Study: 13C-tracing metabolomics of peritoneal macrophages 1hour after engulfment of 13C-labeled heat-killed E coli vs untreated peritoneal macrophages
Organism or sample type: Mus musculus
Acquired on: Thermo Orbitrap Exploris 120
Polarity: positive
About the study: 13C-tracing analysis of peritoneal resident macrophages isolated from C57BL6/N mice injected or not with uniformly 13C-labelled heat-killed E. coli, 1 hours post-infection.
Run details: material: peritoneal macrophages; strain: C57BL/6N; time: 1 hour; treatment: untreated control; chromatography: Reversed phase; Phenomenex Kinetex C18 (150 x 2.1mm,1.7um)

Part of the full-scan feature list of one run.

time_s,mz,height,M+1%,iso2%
33,90.028,2.9e5,-,-
33,74.033,2.4e5,-,-
33,243.922,2.2e5,-,-
33,260.924,1.8e5,-,-
33,266.938,1.8e5,-,-
33,102.533,1.6e5,-,-
33,271.916,1.6e5,-,-
33,184.028,1.5e5,-,-
33,103.552,1.5e5,-,-
33,124.041,1.5e5,-,-
33,244.947,1.2e5,-,-
33,108.039,1.1e5,-,-
33,67.510,1.1e5,-,-
33,134.992,1.0e5,-,-
33,250.612,1.0e5,-,-
33,79.516,8.2e4,-,-
33,325.965,8.2e4,-,-
33,92.541,8.2e4,-,-
33,168.444,7.6e4,-,-
33,75.032,6.9e4,-,-
33,224.990,6.6e4,-,-
33,84.960,1.4e6,-,-
33,82.022,1.4e6,-,-
33,239.967,1.3e6,10,13
33,257.977,9.7e5,8,14
33,152.036,6.9e5,12,6
33,74.032,6.7e5,-,-
33,99.034,6.3e5,-,-
33,242.000,6.1e5,-,-
33,91.543,5.1e5,-,-
33,232.928,5.1e5,-,-
33,162.007,3.9e5,-,-
33,185.023,3.7e5,-,-
33,91.524,3.7e5,-,-
33,235.000,3.6e5,-,-
33,216.951,3.4e5,-,-
33,129.020,3.2e5,-,-
33,141.051,3.2e5,11,-
33,265.016,3.1e5,30,30
33,214.918,2.9e5,-,-
